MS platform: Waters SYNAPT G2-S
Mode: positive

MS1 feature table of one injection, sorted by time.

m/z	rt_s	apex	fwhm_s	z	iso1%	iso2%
257.092	72	1.1e3	28	-	-	-
324.058	72	7.3e2	25	-	-	-
289.149	72	6.6e2	36	-	-	-
162.076	72	5.0e2	41	-	-	-
273.113	72	4.5e2	28	-	-	-
238.959	75	3.2e3	15	-	-	-
199.021	75	3.1e3	20	-	-	-
184.097	75	2.7e3	15	-	-	-
181.097	75	2.6e3	25	-	-	-
142.123	75	2.3e3	23	-	-	-
211.108	75	2.2e3	20	-	-	-
267.135	75	2.0e3	33	-	-	-
136.931	75	1.2e3	48	-	-	-
151.040	75	8.2e2	23	-	-	-
230.139	80	2.2e3	16	-	-	-
217.016	80	2.1e3	16	-	-	-
172.038	80	2.1e3	20	-	-	-
267.077	80	2.0e3	20	-	-	-
173.044	80	1.8e3	20	-	-	-
277.128	80	1.6e3	12	-	-	-
352.063	80	1.6e3	13	-	-	-
185.042	80	1.6e3	25	-	-	-
169.134	80	1.5e3	20	-	-	-
229.032	80	1.5e3	40	-	-	-
234.043	80	1.3e3	20	-	-	-
182.046	80	9.6e2	28	-	-	-
191.032	80	6.6e2	20	-	-	-
149.023	83	3.3e3	16	-	-	-
108.045	83	2.6e3	20	-	-	-
143.082	83	2.5e3	13	-	-	-
104.071	83	2.4e3	16	-	-	-
261.097	83	2.0e3	13	-	-	-
185.092	83	2.0e3	16	-	-	-
304.082	83	5.4e2	20	-	-	-
199.059	88	2.2e3	16	-	-	-
167.032	88	2.1e3	43	-	-	-
140.082	88	1.9e3	12	-	-	-
157.098	88	1.7e3	23	-	-	-
359.037	88	1.4e3	28	-	-	-
122.059	88	9.4e2	28	-	-	-
279.094	92	2.7e3	20	-	-	-
119.016	92	2.4e3	16	-	-	-
255.097	92	2.2e3	20	-	-	-
379.085	92	2.0e3	28	-	-	-
341.047	92	1.6e3	28	-	-	-
406.095	92	7.7e2	28	-	-	-
115.040	92	7.4e2	36	-	-	-
284.125	92	6.7e2	25	-	-	-
212.103	96	3.2e3	20	-	-	-
259.076	96	1.8e3	32	-	-	-
159.065	96	1.4e3	20	-	-	-
152.032	100	3.3e3	20	-	-	-
244.155	100	1.9e3	20	-	-	-
317.085	100	1.9e3	20	-	-	-
217.155	100	1.3e3	28	-	-	-
311.073	100	1.2e3	20	-	-	-
265.084	103	2.8e3	20	-	-	-
412.163	103	2.7e3	15	-	-	-
100.076	108	3.7e3	21	-	-	-
197.092	108	2.8e3	49	-	-	-
140.071	108	2.2e3	12	-	-	-
303.071	108	2.1e3	12	-	-	-
288.088	108	1.9e3	12	-	-	-
230.081	108	1.8e3	21	-	-	-
109.029	112	2.7e3	17	-	-	-
344.145	112	2.5e3	21	-	-	-
224.092	112	2.5e3	54	-	-	-
169.134	112	2.3e3	25	-	-	-
159.029	112	1.9e3	36	-	-	-
138.092	112	1.8e3	29	-	-	-
234.078	112	1.8e3	25	-	-	-
368.140	117	3.3e3	21	-	-	-
145.063	117	3.2e3	34	-	-	-
169.050	117	3.2e3	24	-	-	-
218.043	117	3.0e3	24	-	-	-
156.102	117	2.4e3	49	-	-	-
215.139	117	2.3e3	29	-	-	-
264.086	117	2.3e3	17	-	-	-
111.044	117	2.0e3	24	-	-	-
330.165	117	1.8e3	17	-	-	-
141.091	117	1.6e3	21	-	-	-
178.087	117	1.4e3	32	-	-	-
417.135	117	1.4e3	22	-	-	-
186.056	120	3.6e3	25	-	-	-
154.087	120	3.5e3	34	-	-	-
341.122	120	3.0e3	16	-	-	-
199.095	120	2.4e3	58	-	-	-
308.123	120	2.4e3	29	-	-	-
194.081	120	2.2e3	32	-	-	-
301.082	120	2.2e3	29	-	-	-
148.063	120	1.6e3	29	-	-	-
236.092	125	3.4e3	29	-	-	-
289.124	125	2.8e3	16	-	-	-
130.087	125	2.2e3	25	-	-	-
227.140	125	1.7e3	16	-	-	-
210.076	129	3.5e3	63	-	-	-
117.070	129	3.4e3	58	-	-	-
211.131	129	3.3e3	21	-	-	-
164.038	129	2.9e3	33	-	-	-
119.049	129	2.9e3	21	-	-	-
